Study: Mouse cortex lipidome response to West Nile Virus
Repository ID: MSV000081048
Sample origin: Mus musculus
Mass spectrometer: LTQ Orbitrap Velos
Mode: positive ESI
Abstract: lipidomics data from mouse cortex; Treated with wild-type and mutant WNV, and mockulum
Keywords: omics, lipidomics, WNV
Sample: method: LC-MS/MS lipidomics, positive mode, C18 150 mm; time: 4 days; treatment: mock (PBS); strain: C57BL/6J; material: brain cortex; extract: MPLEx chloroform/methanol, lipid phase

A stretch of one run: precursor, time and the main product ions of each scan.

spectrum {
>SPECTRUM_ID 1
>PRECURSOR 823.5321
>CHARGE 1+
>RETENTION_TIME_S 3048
m/z (Th)	INTENSITY
651.5513	100.0
650.6619	19.6
649.5355	14.9
629.5793	7.6
194.9031	4.6
669.4801	2.0
652.4352	1.5
628.5789	1.3
196.0132	1.2
}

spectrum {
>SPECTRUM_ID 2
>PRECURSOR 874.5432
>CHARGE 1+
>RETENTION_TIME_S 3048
m/z (Th)	INTENSITY
222.0134	100.0
120.9659	23.7
675.5225	20.8
223.0169	17.8
224.0174	10.8
653.5406	7.7
124.0367	7.1
674.5187	4.0
673.5149	2.2
102.0548	2.0
}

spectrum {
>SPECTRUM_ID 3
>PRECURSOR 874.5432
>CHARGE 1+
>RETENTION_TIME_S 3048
m/z (Th)	INTENSITY
773.5548	100.0
675.5802	77.5
221.9483	72.1
772.6572	25.9
222.9198	16.1
674.5759	14.1
653.6427	13.7
673.5609	9.6
689.5571	9.6
223.9651	7.7
}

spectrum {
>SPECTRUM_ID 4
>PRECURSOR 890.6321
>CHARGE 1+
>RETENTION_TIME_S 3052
m/z (Th)	INTENSITY
707.4038	100.0
831.4530	34.3
789.5162	15.7
830.6456	9.5
872.6442	7.8
240.0378	7.4
691.6183	7.1
237.9861	5.3
705.5258	4.8
832.5734	4.6
}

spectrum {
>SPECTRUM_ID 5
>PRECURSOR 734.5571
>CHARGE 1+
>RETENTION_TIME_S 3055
m/z (Th)	INTENSITY
184.0046	100.0
184.9932	26.2
185.9859	10.9
}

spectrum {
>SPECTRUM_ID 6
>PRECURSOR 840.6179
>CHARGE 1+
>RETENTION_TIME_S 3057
m/z (Th)	INTENSITY
781.3921	100.0
657.3809	70.4
655.5258	61.5
668.5890	32.4
782.5771	32.1
753.4191	15.6
654.5728	15.0
218.1265	12.4
652.4664	12.3
653.6028	11.4
}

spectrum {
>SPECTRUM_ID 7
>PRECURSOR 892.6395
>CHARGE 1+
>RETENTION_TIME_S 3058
m/z (Th)	INTENSITY
834.6222	100.0
833.5658	15.2
709.5294	14.7
707.4668	14.3
805.4435	12.5
521.2322	10.4
564.2409	7.4
874.6602	7.4
385.2551	6.8
708.5497	6.5
}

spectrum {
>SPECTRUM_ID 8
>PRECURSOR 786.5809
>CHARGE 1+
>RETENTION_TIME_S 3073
m/z (Th)	INTENSITY
184.0730	100.0
185.0768	39.7
186.0774	39.0
187.0808	9.4
124.9999	3.2
127.0033	1.3
188.0806	1.2
}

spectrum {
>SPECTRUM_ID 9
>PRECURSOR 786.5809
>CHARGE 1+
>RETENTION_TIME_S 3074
m/z (Th)	INTENSITY
183.9877	100.0
185.0430	48.0
186.0245	39.0
528.3862	7.0
186.9803	5.3
546.2820	4.5
520.4497	3.7
688.2899	1.8
}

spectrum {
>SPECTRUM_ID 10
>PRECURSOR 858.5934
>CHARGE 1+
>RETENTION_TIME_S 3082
m/z (Th)	INTENSITY
183.9873	100.0
673.5414	90.3
771.5542	44.5
760.5745	19.7
651.6324	13.3
207.9575	13.1
674.1565	2.9
691.5709	2.9
840.9154	2.7
716.2234	2.2
}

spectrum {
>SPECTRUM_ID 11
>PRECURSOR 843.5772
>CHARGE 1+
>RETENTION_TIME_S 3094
m/z (Th)	INTENSITY
246.0883	100.0
661.4236	82.5
184.0730	28.0
349.1591	4.7
459.2538	4.3
438.7258	3.8
135.0089	3.2
805.8219	3.1
673.8895	3.1
184.8395	3.1
}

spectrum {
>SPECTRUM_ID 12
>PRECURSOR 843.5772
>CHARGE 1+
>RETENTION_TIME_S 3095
m/z (Th)	INTENSITY
661.4908	100.0
785.3983	28.5
246.0464	10.2
662.4580	9.3
746.4918	6.9
656.5800	6.5
561.3168	5.8
827.4039	5.7
588.3902	5.4
520.1038	5.2
}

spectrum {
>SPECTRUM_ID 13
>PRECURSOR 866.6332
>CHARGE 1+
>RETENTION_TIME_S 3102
m/z (Th)	INTENSITY
807.4170	100.0
683.4486	29.6
184.1357	27.0
866.6368	19.9
792.6300	19.2
648.6016	16.7
779.6367	10.9
848.8665	10.7
556.3737	10.2
681.5427	8.6
}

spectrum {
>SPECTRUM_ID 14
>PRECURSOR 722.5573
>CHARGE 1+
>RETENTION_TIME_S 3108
m/z (Th)	INTENSITY
184.0210	100.0
185.0055	40.0
598.4900	19.6
311.2812	18.2
193.0264	16.9
329.3614	16.9
624.4680	12.5
330.3216	9.6
227.1032	9.3
237.1576	7.1
}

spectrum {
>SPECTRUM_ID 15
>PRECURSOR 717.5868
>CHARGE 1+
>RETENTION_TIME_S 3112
m/z (Th)	INTENSITY
428.2512	100.0
169.0524	64.7
377.2084	51.0
183.8543	23.4
295.1738	23.2
171.1235	9.5
}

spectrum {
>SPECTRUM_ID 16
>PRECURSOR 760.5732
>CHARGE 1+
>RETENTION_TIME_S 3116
m/z (Th)	INTENSITY
184.0267	100.0
184.9554	38.0
504.5315	12.8
186.1899	9.8
742.5813	8.5
478.4767	6.4
367.2028	3.6
662.5632	2.9
}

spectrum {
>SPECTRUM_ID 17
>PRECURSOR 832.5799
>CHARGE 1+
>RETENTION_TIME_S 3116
m/z (Th)	INTENSITY
773.5981	100.0
184.0658	33.3
772.5946	13.9
649.5197	12.6
789.6692	5.4
774.5635	5.1
395.0441	4.1
550.3710	3.6
690.5409	3.4
815.5762	2.7
}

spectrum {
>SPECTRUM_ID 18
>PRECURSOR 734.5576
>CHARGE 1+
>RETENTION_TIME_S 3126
m/z (Th)	INTENSITY
183.9734	100.0
185.0007	25.1
186.0140	4.9
716.7509	3.4
495.3952	2.7
550.5376	2.2
464.3737	1.8
478.4365	1.3
}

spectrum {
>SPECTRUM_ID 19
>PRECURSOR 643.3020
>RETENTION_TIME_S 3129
m/z (Th)	INTENSITY
626.3426	100.0
627.0149	11.6
342.0206	11.3
193.1280	7.6
340.0298	6.5
139.0787	6.3
431.4207	4.1
269.3293	3.8
284.3061	2.9
}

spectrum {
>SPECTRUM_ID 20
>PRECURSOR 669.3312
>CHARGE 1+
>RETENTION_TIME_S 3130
m/z (Th)	INTENSITY
651.7868	100.0
624.4679	81.7
528.5949	77.4
341.3026	76.2
652.7344	65.6
571.7717	53.3
283.2046	52.2
311.3203	51.7
349.1328	47.9
570.8741	46.0
}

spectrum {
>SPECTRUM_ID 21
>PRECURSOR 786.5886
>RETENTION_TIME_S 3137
m/z (Th)	INTENSITY
184.0075	100.0
743.6067	45.3
185.0540	35.7
645.4978	26.4
186.0790	11.2
458.3382	2.1
167.0797	1.8
503.4493	1.3
663.4678	1.2
}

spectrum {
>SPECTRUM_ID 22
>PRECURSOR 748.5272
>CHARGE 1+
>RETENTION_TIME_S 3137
m/z (Th)	INTENSITY
388.2426	100.0
361.2369	24.1
184.0100	14.3
730.5310	14.3
607.5122	8.7
184.9866	3.4
624.5767	1.9
484.3668	1.8
}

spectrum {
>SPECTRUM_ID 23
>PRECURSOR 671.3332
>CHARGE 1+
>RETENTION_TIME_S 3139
m/z (Th)	INTENSITY
653.7338	100.0
608.5996	73.9
573.4970	73.4
431.4055	58.1
654.4417	49.5
615.7365	43.3
611.7133	27.8
179.1035	20.5
358.2389	16.9
349.2225	16.6
}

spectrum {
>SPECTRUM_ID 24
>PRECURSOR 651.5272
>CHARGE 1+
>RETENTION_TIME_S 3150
m/z (Th)	INTENSITY
341.2897	100.0
340.3002	31.9
339.3026	23.9
367.2858	14.9
267.2282	13.3
169.0833	11.4
171.1093	11.1
265.2219	10.5
157.0767	10.2
185.1029	10.0
}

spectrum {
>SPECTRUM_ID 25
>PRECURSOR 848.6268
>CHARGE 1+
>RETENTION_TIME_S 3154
m/z (Th)	INTENSITY
707.5615	100.0
667.8087	57.8
805.5261	50.5
747.8900	40.0
663.5086	37.3
607.5232	33.6
750.3047	29.4
666.6245	23.5
423.3658	16.7
198.0483	15.6
}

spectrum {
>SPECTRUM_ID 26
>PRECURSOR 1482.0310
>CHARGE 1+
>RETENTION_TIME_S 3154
m/z (Th)	INTENSITY
184.0729	100.0
600.5048	36.5
313.2730	24.6
599.5016	23.0
601.5062	17.8
314.2756	11.2
124.9996	4.2
1298.3768	3.6
119.0852	3.4
1184.3066	2.9
}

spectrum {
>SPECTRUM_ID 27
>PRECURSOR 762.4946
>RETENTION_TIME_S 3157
m/z (Th)	INTENSITY
621.4843	100.0
164.0082	51.8
719.4615	30.5
184.0732	23.3
599.5035	21.5
120.9661	19.0
622.4882	15.6
762.5039	10.8
313.2735	6.9
720.4673	4.9
}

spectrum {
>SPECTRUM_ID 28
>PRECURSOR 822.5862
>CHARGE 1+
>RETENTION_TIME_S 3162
m/z (Th)	INTENSITY
183.9200	100.0
763.5107	81.0
185.0534	27.1
186.0597	9.9
639.5297	9.7
637.6034	8.6
552.4115	4.5
804.6876	2.9
764.5305	2.3
762.5785	2.1
}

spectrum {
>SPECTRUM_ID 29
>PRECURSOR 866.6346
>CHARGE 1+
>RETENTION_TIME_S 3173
m/z (Th)	INTENSITY
260.1224	100.0
725.6780	74.8
806.6047	69.8
807.5458	60.9
683.4862	56.6
430.2728	41.3
528.4783	32.6
828.5770	28.5
478.4499	27.5
784.5278	26.9
}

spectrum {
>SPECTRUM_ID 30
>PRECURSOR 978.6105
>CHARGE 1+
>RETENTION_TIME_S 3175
m/z (Th)	INTENSITY
784.6622	100.0
960.6013	42.0
627.5593	19.4
654.5972	18.7
768.9413	11.7
372.9975	11.4
650.5974	10.7
918.5782	9.9
806.8136	9.5
618.4685	9.4
}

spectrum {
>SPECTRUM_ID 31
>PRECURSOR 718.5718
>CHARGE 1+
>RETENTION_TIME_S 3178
m/z (Th)	INTENSITY
184.0093	100.0
577.5197	40.5
576.5409	14.6
575.5615	4.2
}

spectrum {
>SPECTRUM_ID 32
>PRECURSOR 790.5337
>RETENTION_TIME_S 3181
m/z (Th)	INTENSITY
610.6316	100.0
628.5878	37.9
264.2077	24.0
262.1884	21.1
649.5044	19.0
612.5969	13.4
598.6431	4.2
747.2970	3.3
629.2034	1.2
593.5602	1.0
}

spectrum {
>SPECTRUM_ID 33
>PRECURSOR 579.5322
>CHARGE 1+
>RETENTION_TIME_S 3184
m/z (Th)	INTENSITY
239.2213	100.0
267.2067	58.0
137.0434	15.0
268.2661	11.9
561.5321	9.2
221.2218	8.9
123.0952	8.5
297.2797	7.9
249.2183	6.8
240.2875	6.5
}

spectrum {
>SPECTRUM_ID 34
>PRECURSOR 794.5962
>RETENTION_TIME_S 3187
m/z (Th)	INTENSITY
183.9912	100.0
653.5846	48.1
735.5072	33.4
185.0081	29.9
185.9886	10.0
611.5024	8.1
614.6389	3.8
403.2268	2.3
652.5779	1.6
651.7047	1.5
}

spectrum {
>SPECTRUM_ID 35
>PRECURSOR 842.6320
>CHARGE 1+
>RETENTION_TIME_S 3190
m/z (Th)	INTENSITY
657.5823	100.0
656.6132	16.5
701.5918	10.6
655.5811	9.9
744.6024	5.9
783.6119	3.0
635.8682	1.9
658.4088	1.9
784.7743	1.5
825.1942	1.5
}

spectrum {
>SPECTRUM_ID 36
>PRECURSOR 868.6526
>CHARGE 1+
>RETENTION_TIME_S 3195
m/z (Th)	INTENSITY
727.6793	100.0
809.6450	26.9
850.7598	13.3
683.6450	10.6
726.6410	10.0
810.8521	8.2
808.4127	7.3
770.7531	7.0
611.6133	6.9
771.5295	6.7
}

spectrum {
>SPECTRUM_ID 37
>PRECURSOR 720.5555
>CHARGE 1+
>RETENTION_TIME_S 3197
m/z (Th)	INTENSITY
183.9510	100.0
185.0575	21.6
363.4465	6.9
186.0564	4.8
701.7012	3.1
677.3845	2.7
535.4486	2.0
702.5887	1.9
536.5326	1.7
662.8590	1.5
}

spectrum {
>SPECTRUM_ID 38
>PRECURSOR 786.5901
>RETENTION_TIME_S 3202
m/z (Th)	INTENSITY
184.0054	100.0
185.1078	40.4
645.8231	16.3
743.5420	16.3
768.7495	13.0
480.4311	7.3
547.7182	6.0
204.1867	5.5
730.6772	5.5
186.1089	4.6
}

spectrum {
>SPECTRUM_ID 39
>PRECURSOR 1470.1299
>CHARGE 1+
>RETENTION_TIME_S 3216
m/z (Th)	INTENSITY
735.5955	100.0
734.6952	78.5
736.5437	34.8
749.6126	15.5
748.6267	11.5
918.6550	6.4
750.6075	5.3
917.6589	4.3
1410.0925	3.6
1411.0828	3.0
}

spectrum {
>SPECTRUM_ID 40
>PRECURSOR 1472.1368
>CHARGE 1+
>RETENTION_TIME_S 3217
m/z (Th)	INTENSITY
184.0732	100.0
185.0768	22.3
186.0775	12.8
124.9997	4.8
736.5759	1.9
198.0887	1.8
98.9842	1.6
187.0810	1.6
737.5778	1.4
735.5734	1.3
}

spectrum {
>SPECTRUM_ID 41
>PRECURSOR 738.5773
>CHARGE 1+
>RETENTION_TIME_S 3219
m/z (Th)	INTENSITY
184.0730	100.0
186.0774	45.5
185.0767	42.3
187.0808	9.8
124.9997	3.5
188.0815	1.5
127.0038	1.1
104.1068	1.0
}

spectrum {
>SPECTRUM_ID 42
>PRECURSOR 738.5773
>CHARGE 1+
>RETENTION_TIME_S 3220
m/z (Th)	INTENSITY
183.9638	100.0
185.9803	61.8
184.9512	42.1
187.0267	10.5
188.1702	4.5
212.1053	2.5
497.2000	2.0
730.1178	1.9
445.0358	1.6
500.4473	1.5
}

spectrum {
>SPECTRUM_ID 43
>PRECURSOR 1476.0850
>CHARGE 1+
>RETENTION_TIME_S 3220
m/z (Th)	INTENSITY
742.4152	100.0
734.6227	63.7
743.3102	19.4
744.2346	18.6
1469.0861	16.7
735.8141	16.3
737.7205	13.2
1417.0808	11.9
827.6395	11.4
900.0819	10.7
}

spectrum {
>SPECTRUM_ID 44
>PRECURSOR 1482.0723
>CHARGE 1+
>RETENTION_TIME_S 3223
m/z (Th)	INTENSITY
747.7418	100.0
746.6643	75.8
748.6556	66.4
735.6357	63.8
734.5818	59.6
1114.7496	49.3
1470.2513	22.6
749.8730	19.9
1422.1583	19.8
744.7938	17.2
}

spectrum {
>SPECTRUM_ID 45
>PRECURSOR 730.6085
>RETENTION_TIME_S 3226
m/z (Th)	INTENSITY
266.3108	100.0
267.3085	13.7
268.2288	4.4
402.2408	3.7
420.3440	3.5
662.6848	2.3
436.2055	1.8
607.6632	1.8
687.7980	1.5
505.5226	1.4
}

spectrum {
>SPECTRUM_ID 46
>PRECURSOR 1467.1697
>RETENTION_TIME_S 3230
m/z (Th)	INTENSITY
918.6545	100.0
735.5538	82.2
734.5521	76.9
917.8210	72.1
732.6256	63.5
731.6765	40.2
919.5754	35.2
736.5648	27.6
733.6881	25.7
917.1597	16.2
}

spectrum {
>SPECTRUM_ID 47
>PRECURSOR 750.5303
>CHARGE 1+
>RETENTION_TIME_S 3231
m/z (Th)	INTENSITY
365.2838	100.0
364.3062	72.2
366.2177	61.4
386.2744	52.1
732.5342	39.7
387.3199	25.6
385.2756	17.5
609.5982	4.6
198.0317	4.4
731.5377	3.9
}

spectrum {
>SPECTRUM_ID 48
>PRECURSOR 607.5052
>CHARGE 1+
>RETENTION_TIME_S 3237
m/z (Th)	INTENSITY
279.2299	100.0
589.6566	14.1
171.1706	13.9
175.1218	11.8
551.9786	11.1
381.3553	10.5
161.1184	10.4
203.2379	9.4
247.2828	7.2
262.1055	5.7
}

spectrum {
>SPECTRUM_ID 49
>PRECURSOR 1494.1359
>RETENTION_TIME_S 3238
m/z (Th)	INTENSITY
760.6234	100.0
734.6107	82.8
774.6339	15.1
761.6243	14.9
944.6820	13.4
943.6620	12.7
945.6830	11.6
748.5953	9.8
733.8614	8.0
732.6744	7.3
}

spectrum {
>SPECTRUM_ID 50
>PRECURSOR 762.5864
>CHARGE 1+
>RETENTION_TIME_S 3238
m/z (Th)	INTENSITY
184.0247	100.0
185.0829	25.8
186.0140	10.7
}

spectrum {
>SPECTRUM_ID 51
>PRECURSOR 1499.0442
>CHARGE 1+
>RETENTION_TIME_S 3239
m/z (Th)	INTENSITY
762.6454	100.0
736.5659	87.9
763.6272	84.5
737.6166	76.8
735.6041	71.8
761.7253	71.8
764.7078	47.0
768.6282	35.0
734.5961	29.2
738.7170	24.6
}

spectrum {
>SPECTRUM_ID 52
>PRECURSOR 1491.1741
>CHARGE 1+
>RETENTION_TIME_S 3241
m/z (Th)	INTENSITY
943.6802	100.0
760.6169	79.5
731.6881	54.7
944.6571	49.5
761.6310	33.4
732.6696	21.2
774.6583	9.4
775.6262	4.0
745.6356	3.1
713.6469	2.2
}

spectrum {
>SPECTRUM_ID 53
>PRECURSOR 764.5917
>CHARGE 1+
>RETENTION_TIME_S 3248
m/z (Th)	INTENSITY
184.0730	100.0
186.0774	45.0
185.0766	41.7
187.0807	10.3
124.9996	3.9
188.0818	1.8
127.0037	1.4
}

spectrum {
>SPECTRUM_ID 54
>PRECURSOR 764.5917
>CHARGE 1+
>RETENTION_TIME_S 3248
m/z (Th)	INTENSITY
183.9326	100.0
186.0459	62.1
185.0384	49.6
623.6169	10.6
187.0704	7.6
721.6118	5.9
499.6095	5.1
480.2797	2.8
500.2956	2.6
438.2368	2.4
}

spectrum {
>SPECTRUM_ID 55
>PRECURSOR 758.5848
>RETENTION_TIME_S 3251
m/z (Th)	INTENSITY
758.5784	100.0
448.7673	15.8
652.4167	15.4
199.2026	15.2
715.5629	9.0
649.5709	7.3
464.3137	5.7
294.3562	4.5
}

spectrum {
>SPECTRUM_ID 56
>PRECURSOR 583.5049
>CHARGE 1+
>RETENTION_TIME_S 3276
m/z (Th)	INTENSITY
279.2628	100.0
403.4849	45.4
565.4214	37.2
203.0774	35.9
475.3725	30.0
219.2650	26.5
373.3485	21.4
261.2194	16.2
563.1228	14.7
555.3279	13.2
}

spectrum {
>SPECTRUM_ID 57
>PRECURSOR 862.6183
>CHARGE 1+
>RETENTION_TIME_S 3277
m/z (Th)	INTENSITY
602.6763	100.0
183.9928	98.3
782.6742	82.3
620.8340	35.2
700.5465	25.1
186.1101	17.0
524.3170	14.1
775.7712	13.9
844.6808	13.2
550.5024	11.3
}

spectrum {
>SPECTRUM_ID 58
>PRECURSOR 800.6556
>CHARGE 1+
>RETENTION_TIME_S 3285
m/z (Th)	INTENSITY
198.0887	100.0
184.0732	95.4
385.2737	31.5
185.0771	15.6
139.0149	5.8
186.0792	5.6
757.4951	4.7
416.2911	4.4
318.3156	4.0
659.5223	3.5
}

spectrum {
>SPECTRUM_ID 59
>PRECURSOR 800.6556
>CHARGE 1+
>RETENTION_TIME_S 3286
m/z (Th)	INTENSITY
416.2759	100.0
782.6024	34.2
385.2875	19.5
659.5879	10.0
757.4491	9.6
741.5029	6.9
184.0475	6.0
620.6579	3.3
677.8572	2.1
440.3658	2.0
}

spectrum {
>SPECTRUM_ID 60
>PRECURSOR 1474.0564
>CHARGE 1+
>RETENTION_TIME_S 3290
m/z (Th)	INTENSITY
751.6331	100.0
750.6177	96.7
724.5417	75.9
725.5402	73.8
364.2391	37.6
973.8230	36.5
390.2581	35.2
361.3524	20.9
972.6708	19.5
609.5247	17.1
}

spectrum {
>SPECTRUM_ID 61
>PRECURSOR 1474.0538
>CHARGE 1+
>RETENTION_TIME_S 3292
m/z (Th)	INTENSITY
750.7412	100.0
724.5885	76.4
364.1852	32.2
972.8644	30.4
390.3524	24.3
750.1153	12.0
361.3173	10.9
609.6325	10.3
583.6313	7.5
387.3833	7.3
}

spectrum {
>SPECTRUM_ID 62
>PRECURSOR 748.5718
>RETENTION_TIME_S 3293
m/z (Th)	INTENSITY
625.5349	100.0
184.0056	24.8
705.5334	18.9
364.2018	9.1
704.6609	7.6
603.9824	5.8
624.6857	5.6
607.4146	3.3
421.9238	2.5
730.5809	2.3
}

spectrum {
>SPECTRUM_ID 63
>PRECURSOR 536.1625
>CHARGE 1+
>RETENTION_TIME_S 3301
m/z (Th)	INTENSITY
299.0614	100.0
281.0508	84.7
149.0447	67.7
415.0361	32.5
344.9761	31.8
359.0282	15.8
167.0552	13.8
221.0841	13.4
223.0633	11.2
341.0172	10.4
}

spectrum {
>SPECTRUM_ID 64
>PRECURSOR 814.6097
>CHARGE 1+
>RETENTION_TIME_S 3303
m/z (Th)	INTENSITY
184.0029	100.0
185.0570	44.0
186.0781	38.5
187.1424	10.1
771.8105	9.3
716.5465	7.9
527.3943	7.5
673.5851	5.0
526.3816	4.7
509.2833	3.7
}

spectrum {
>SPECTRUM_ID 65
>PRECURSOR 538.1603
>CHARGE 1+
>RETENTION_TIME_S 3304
m/z (Th)	INTENSITY
149.0448	100.0
301.0586	97.5
417.0343	86.0
299.0614	84.4
283.0480	81.9
281.0508	72.9
300.0621	40.6
346.9737	32.6
282.0512	32.4
151.0415	26.5
}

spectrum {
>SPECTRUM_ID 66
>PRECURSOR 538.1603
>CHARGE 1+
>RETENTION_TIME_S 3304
m/z (Th)	INTENSITY
521.1396	100.0
505.2030	36.2
283.0305	15.7
520.5135	11.7
281.0976	5.5
284.9932	2.5
223.1773	1.6
}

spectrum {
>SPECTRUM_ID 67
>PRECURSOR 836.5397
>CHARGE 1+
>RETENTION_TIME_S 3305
m/z (Th)	INTENSITY
183.9906	100.0
777.7229	35.7
776.7301	16.3
653.2316	8.3
651.6238	7.3
185.1050	6.9
830.6288	5.2
561.9749	4.5
738.3949	2.1
550.6289	1.6
}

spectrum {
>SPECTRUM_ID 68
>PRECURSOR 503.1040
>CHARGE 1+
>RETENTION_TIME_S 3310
m/z (Th)	INTENSITY
149.0446	100.0
299.0612	59.5
281.0505	54.3
344.9759	39.7
415.0362	32.3
167.0550	23.0
221.0837	16.9
359.0277	15.5
341.0168	12.6
326.9650	9.9
}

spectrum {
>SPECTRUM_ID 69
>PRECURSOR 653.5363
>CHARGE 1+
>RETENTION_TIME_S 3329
m/z (Th)	INTENSITY
342.3117	100.0
341.2881	59.8
343.2727	45.9
368.3038	13.1
185.0566	11.9
268.2307	11.3
173.0854	10.9
159.0578	10.8
201.1334	10.3
171.1363	10.3
}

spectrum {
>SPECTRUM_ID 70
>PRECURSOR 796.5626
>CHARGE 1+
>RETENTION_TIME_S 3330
m/z (Th)	INTENSITY
655.5732	100.0
653.5482	42.4
654.6403	29.5
627.5869	9.8
652.7934	9.1
796.5583	6.0
737.6483	3.5
656.2234	2.2
673.6569	2.0
613.7354	1.7
}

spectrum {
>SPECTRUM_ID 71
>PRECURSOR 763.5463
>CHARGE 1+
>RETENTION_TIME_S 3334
m/z (Th)	INTENSITY
184.0729	100.0
185.0766	32.0
186.0772	20.5
385.2722	12.9
386.2755	12.7
280.2985	6.5
119.0853	4.4
281.3022	4.2
379.2757	2.9
91.0537	2.8
}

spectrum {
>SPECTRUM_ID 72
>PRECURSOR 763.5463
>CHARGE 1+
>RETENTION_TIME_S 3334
m/z (Th)	INTENSITY
379.4128	100.0
378.2131	89.5
385.3797	44.7
184.0208	26.0
386.3669	21.3
496.2141	16.8
706.9221	8.9
750.0695	6.9
745.4746	6.9
595.2794	4.8
}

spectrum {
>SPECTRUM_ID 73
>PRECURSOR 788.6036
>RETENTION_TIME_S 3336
m/z (Th)	INTENSITY
184.0581	100.0
185.0789	23.0
186.0214	21.7
368.1766	8.2
788.6097	6.8
503.2825	5.8
651.5975	5.6
459.4085	5.3
504.3846	4.8
515.4580	4.0
}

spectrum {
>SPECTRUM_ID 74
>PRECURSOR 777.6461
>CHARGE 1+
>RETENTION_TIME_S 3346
m/z (Th)	INTENSITY
184.0490	100.0
637.5989	81.8
185.1094	15.2
598.5128	15.2
466.3795	10.7
560.5305	8.7
417.5086	8.3
753.0697	7.6
214.1685	6.7
616.7551	6.4
}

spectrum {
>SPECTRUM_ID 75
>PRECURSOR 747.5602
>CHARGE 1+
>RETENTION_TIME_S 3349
m/z (Th)	INTENSITY
606.6747	100.0
184.0345	84.8
578.6111	50.9
649.5643	42.6
604.6885	35.6
184.9977	22.2
605.8342	14.7
409.2111	13.7
534.3829	13.0
625.6541	8.2
}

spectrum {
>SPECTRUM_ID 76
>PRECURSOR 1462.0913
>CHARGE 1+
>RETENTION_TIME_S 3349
m/z (Th)	INTENSITY
184.0730	100.0
603.5377	17.2
578.5236	15.9
577.5188	15.2
1297.3246	14.2
604.5382	11.5
892.9197	4.6
124.9993	4.4
1282.2545	4.4
976.3316	4.4
}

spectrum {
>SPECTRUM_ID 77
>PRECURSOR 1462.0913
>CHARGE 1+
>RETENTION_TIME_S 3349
m/z (Th)	INTENSITY
744.7744	100.0
718.6758	33.8
745.6127	25.3
1444.2031	20.6
1418.9108	15.9
719.6196	15.2
577.6059	15.1
603.6103	14.2
867.7614	11.9
807.5018	10.1
}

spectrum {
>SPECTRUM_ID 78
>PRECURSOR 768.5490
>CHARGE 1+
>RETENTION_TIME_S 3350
m/z (Th)	INTENSITY
627.5110	100.0
725.5109	47.1
645.6683	6.1
724.6901	5.3
341.4086	3.1
588.5513	2.4
709.7343	2.0
184.2083	2.0
606.7518	1.8
628.6471	1.6
}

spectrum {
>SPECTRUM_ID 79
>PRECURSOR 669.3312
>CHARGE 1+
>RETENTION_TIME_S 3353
m/z (Th)	INTENSITY
652.2821	100.0
295.2180	97.1
340.0381	31.5
651.6236	18.7
277.1820	8.7
311.2618	4.9
650.3308	4.3
312.3355	4.1
283.2143	3.8
284.2431	2.8
}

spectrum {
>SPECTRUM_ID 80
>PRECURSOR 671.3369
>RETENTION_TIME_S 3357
m/z (Th)	INTENSITY
654.2941	100.0
295.2688	62.7
297.2822	24.8
296.3089	17.5
653.6385	15.3
341.9492	15.3
340.0155	8.3
340.9905	5.6
652.6333	5.1
278.3166	2.1
}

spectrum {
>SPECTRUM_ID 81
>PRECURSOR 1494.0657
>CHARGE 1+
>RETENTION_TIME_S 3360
m/z (Th)	INTENSITY
720.5829	100.0
774.6053	64.7
721.5804	34.4
775.5733	29.4
788.6129	12.6
734.6047	11.9
957.6971	8.6
789.5966	6.2
958.7119	4.8
735.6765	3.4
}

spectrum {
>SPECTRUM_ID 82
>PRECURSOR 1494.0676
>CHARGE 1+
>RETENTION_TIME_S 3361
m/z (Th)	INTENSITY
720.6139	100.0
774.6893	76.5
788.6892	14.3
734.7144	12.7
957.6859	8.4
1435.2014	4.5
719.9288	4.3
775.5050	4.3
903.6622	3.5
718.7126	3.3
}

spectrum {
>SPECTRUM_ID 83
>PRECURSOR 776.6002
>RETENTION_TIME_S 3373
m/z (Th)	INTENSITY
183.9559	100.0
390.2906	96.3
185.0233	42.2
387.2997	27.7
364.2656	26.0
652.5973	25.9
758.6892	20.2
185.9677	14.7
413.3111	14.3
635.5774	8.8
}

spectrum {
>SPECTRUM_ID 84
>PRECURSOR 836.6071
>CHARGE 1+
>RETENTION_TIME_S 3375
m/z (Th)	INTENSITY
184.0229	100.0
651.5674	56.8
777.5883	12.8
776.6371	3.8
552.2388	3.4
341.3918	2.2
653.5977	2.2
524.5068	2.1
738.6326	2.0
778.3411	1.4
}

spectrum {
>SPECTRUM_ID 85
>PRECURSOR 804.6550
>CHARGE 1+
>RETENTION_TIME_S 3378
m/z (Th)	INTENSITY
624.6996	100.0
642.6252	43.6
626.8892	11.9
787.0375	10.8
607.8556	9.9
502.4727	4.7
339.9829	4.7
325.3545	4.2
604.2666	4.0
175.1274	3.9
}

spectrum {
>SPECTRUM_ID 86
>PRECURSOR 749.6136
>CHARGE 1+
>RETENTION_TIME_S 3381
m/z (Th)	INTENSITY
184.0731	100.0
185.0768	31.7
186.0775	21.4
124.9997	3.3
187.0808	2.1
104.1069	1.4
}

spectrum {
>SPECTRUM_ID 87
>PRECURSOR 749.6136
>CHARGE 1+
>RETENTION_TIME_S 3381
m/z (Th)	INTENSITY
183.9904	100.0
184.9740	57.8
186.0389	27.6
651.4362	12.8
386.2772	6.5
187.0289	5.6
364.3026	4.9
365.2701	3.4
731.4432	3.3
663.2882	2.0
}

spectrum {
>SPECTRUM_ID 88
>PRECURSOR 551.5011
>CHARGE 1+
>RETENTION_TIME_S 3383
m/z (Th)	INTENSITY
239.2216	100.0
221.2354	35.0
137.1374	21.3
211.1002	8.0
151.1669	5.2
297.3578	4.8
125.0849	4.4
123.0560	4.2
165.1248	2.7
}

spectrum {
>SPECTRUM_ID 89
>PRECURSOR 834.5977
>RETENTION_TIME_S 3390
m/z (Th)	INTENSITY
775.5101	100.0
747.5951	12.0
651.6051	11.9
816.5109	7.6
184.0109	7.4
649.5626	5.6
366.2769	4.4
736.6313	4.2
627.6433	4.1
652.8970	2.9
}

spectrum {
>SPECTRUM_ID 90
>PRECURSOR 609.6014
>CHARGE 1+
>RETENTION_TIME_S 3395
m/z (Th)	INTENSITY
551.5088	100.0
423.4600	25.1
537.5645	21.6
591.5753	19.8
355.1703	7.4
519.7050	7.2
325.2822	5.4
592.4694	4.7
553.2281	4.7
577.1198	3.0
}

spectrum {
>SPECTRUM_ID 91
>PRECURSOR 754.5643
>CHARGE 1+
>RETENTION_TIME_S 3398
m/z (Th)	INTENSITY
365.2285	100.0
364.2181	89.1
390.2901	54.4
497.2658	42.5
366.2283	40.0
735.5836	38.7
736.5859	33.6
391.2908	31.0
389.2531	29.1
469.2812	21.4
}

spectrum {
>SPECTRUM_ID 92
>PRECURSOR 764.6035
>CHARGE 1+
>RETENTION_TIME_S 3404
m/z (Th)	INTENSITY
183.9983	100.0
185.0258	27.0
186.0270	11.4
525.4458	1.1
526.4496	1.0
}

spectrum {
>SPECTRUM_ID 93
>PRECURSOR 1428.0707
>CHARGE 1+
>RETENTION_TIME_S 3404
m/z (Th)	INTENSITY
752.5278	100.0
364.1968	27.4
676.4509	14.4
389.2309	13.4
974.7520	11.4
898.8083	9.8
611.5819	7.8
734.4934	3.0
313.3007	1.6
512.3084	1.5
}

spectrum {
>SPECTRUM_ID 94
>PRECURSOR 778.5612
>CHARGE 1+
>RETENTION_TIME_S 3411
m/z (Th)	INTENSITY
393.3573	100.0
392.2579	59.0
760.6240	47.9
394.3440	38.7
386.2597	24.8
387.2636	21.9
390.3730	20.4
385.2502	11.1
389.3991	6.1
637.6007	4.7
}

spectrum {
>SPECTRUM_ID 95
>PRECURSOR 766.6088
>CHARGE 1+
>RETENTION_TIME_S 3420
m/z (Th)	INTENSITY
184.0732	100.0
186.0776	44.0
185.0769	42.5
187.0811	9.4
124.9998	3.7
188.0820	1.6
127.0041	1.0
}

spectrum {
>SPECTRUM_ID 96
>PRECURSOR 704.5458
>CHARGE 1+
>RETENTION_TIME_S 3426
m/z (Th)	INTENSITY
391.3084	100.0
339.3508	82.2
686.6798	71.1
390.3873	67.4
365.1992	67.2
366.1748	48.8
364.3855	48.2
393.7382	22.8
538.1876	16.0
563.4758	13.6
}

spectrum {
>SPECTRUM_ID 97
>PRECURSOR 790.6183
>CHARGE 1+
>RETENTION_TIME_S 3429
m/z (Th)	INTENSITY
184.0201	100.0
185.0042	32.5
186.0045	12.8
525.4150	1.2
552.4822	1.1
}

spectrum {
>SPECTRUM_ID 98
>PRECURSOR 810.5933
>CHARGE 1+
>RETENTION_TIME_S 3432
m/z (Th)	INTENSITY
146.9817	100.0
627.5325	59.7
605.5501	40.9
184.0732	33.1
264.2684	14.6
751.5237	14.1
810.5986	4.7
467.2533	4.5
252.2682	3.0
95.0855	2.0
}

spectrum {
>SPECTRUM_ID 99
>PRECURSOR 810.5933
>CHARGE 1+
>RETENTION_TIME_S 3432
m/z (Th)	INTENSITY
751.5612	100.0
627.5814	18.1
630.6649	10.5
648.6151	4.6
605.5917	1.7
752.1644	1.5
618.7836	1.5
752.9525	1.3
526.3528	1.2
632.5272	1.0
}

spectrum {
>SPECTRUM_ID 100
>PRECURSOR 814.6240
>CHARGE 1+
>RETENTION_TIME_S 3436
m/z (Th)	INTENSITY
183.9731	100.0
755.6058	29.6
771.5625	15.8
673.4727	9.2
209.9956	5.9
716.4799	5.6
754.5327	5.5
530.2084	3.9
487.3665	3.8
367.2054	2.9
}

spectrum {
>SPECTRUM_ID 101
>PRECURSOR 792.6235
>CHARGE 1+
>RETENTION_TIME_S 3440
m/z (Th)	INTENSITY
184.0732	100.0
186.0775	41.0
185.0768	40.4
187.0809	10.1
124.9997	7.8
127.0039	2.7
126.0030	1.4
104.1070	1.2
188.0820	1.2
98.9842	1.1
}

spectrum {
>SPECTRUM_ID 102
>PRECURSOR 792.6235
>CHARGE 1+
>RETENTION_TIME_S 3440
m/z (Th)	INTENSITY
184.0354	100.0
651.6100	55.7
185.9825	49.6
185.0915	46.5
749.6267	25.1
187.0827	14.9
509.6111	5.9
527.5211	5.5
669.5477	4.7
528.4001	2.2
}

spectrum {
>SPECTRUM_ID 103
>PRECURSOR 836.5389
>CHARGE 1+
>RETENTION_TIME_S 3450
m/z (Th)	INTENSITY
777.5481	100.0
653.6438	17.4
651.5699	13.7
674.7065	2.1
778.5760	1.9
656.7393	1.8
526.4552	1.6
184.0883	1.1
}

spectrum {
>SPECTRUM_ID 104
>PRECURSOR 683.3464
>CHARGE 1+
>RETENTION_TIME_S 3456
m/z (Th)	INTENSITY
203.1982	100.0
157.1086	84.9
189.1375	67.2
297.2097	63.8
381.4348	58.7
161.1478	50.9
266.1061	45.8
664.6957	44.2
562.6725	42.8
668.2067	36.6
}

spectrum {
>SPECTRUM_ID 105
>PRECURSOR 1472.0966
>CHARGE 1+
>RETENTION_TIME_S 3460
m/z (Th)	INTENSITY
579.6974	100.0
752.5171	81.0
970.9559	56.0
720.5558	45.2
392.3938	23.1
800.0215	12.9
718.0012	10.8
1220.6670	8.3
1051.8413	6.6
1026.7836	6.1
}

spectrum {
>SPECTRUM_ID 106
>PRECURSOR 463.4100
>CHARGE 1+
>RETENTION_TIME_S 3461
m/z (Th)	INTENSITY
463.4113	100.0
176.9913	23.1
95.0853	9.2
168.1790	4.9
353.9885	4.6
220.0078	4.0
279.0765	3.8
}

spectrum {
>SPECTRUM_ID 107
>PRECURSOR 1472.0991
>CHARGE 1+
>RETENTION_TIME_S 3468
m/z (Th)	INTENSITY
754.7104	100.0
579.6249	99.5
753.5756	64.1
580.5659	59.3
752.7709	45.2
581.6099	32.8
721.6575	32.6
392.3944	29.8
720.6100	27.7
722.7673	18.2
}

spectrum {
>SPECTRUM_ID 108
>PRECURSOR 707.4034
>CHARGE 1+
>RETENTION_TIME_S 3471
m/z (Th)	INTENSITY
351.2936	100.0
690.4193	94.6
609.6398	57.3
322.0250	47.1
333.3288	31.5
587.5887	18.2
689.3627	17.5
439.1027	16.0
647.3917	13.5
593.5510	12.5
}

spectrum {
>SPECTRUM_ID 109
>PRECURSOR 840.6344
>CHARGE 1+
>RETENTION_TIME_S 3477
m/z (Th)	INTENSITY
183.9941	100.0
556.2935	43.2
184.9914	14.3
557.3572	9.2
655.6720	8.6
491.4038	7.6
534.5778	7.5
797.6533	7.4
822.7047	6.8
526.4509	6.5
}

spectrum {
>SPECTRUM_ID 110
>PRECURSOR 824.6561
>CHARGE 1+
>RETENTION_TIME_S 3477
m/z (Th)	INTENSITY
184.0730	100.0
264.2682	27.6
185.0765	12.9
252.2683	4.6
186.0777	4.2
278.2839	3.5
644.6336	2.9
683.5922	2.7
124.9996	2.3
282.2783	2.2
}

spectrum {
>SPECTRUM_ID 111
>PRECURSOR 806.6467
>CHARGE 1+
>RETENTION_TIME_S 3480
m/z (Th)	INTENSITY
264.2683	100.0
262.2528	59.5
184.0731	36.8
252.2681	18.3
250.2526	11.2
282.2789	9.8
280.2632	5.5
95.0855	5.2
109.1011	3.0
121.1011	3.0
}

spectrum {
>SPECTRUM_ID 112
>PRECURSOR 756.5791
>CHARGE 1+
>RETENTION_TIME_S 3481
m/z (Th)	INTENSITY
615.6689	100.0
614.6811	20.2
697.5645	20.2
613.6325	9.7
738.6488	5.7
391.3058	4.4
390.4301	4.0
392.3470	3.9
366.3833	2.5
573.6367	2.3
}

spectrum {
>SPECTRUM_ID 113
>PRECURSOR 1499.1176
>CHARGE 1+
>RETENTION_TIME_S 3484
m/z (Th)	INTENSITY
754.6136	100.0
605.5851	75.6
613.5615	60.0
746.6044	45.2
606.5846	19.2
753.6722	15.8
747.5874	11.5
752.6107	10.8
748.5950	8.6
392.3542	6.6
}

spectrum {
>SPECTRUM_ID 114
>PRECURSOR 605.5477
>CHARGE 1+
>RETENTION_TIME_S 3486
m/z (Th)	INTENSITY
265.2006	100.0
267.2778	38.9
247.3100	22.1
321.2850	21.4
531.6683	17.1
266.2870	12.3
249.2378	12.2
135.1279	11.1
268.2946	6.6
137.0681	6.5
}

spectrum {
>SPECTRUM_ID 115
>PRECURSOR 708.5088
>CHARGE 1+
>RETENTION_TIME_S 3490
m/z (Th)	INTENSITY
552.3310	100.0
608.3928	68.6
496.2686	47.1
551.3275	28.8
495.2650	23.4
664.4561	19.3
607.3915	10.8
605.5307	2.3
510.3456	1.6
655.5477	1.6
}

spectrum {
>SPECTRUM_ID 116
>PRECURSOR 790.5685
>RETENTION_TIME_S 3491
m/z (Th)	INTENSITY
406.3073	100.0
184.0067	80.0
605.6471	41.4
385.3434	29.1
649.6779	23.5
772.5637	22.8
185.0084	20.2
747.6001	14.6
506.4198	8.9
186.0621	7.0
}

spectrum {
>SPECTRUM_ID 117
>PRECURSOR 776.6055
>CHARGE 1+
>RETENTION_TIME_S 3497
m/z (Th)	INTENSITY
184.1062	100.0
733.8024	65.4
392.3405	55.5
758.8591	27.9
614.6665	19.0
663.3527	13.2
385.4520	12.7
187.0901	8.9
635.5599	7.0
386.4187	7.0
}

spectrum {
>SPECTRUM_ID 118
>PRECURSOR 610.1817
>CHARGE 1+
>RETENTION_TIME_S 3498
m/z (Th)	INTENSITY
355.0698	100.0
221.0842	28.8
285.0094	28.2
149.0448	18.6
299.0615	18.3
281.0509	15.8
239.0947	13.3
400.9846	11.8
415.0362	9.2
418.9950	6.5
}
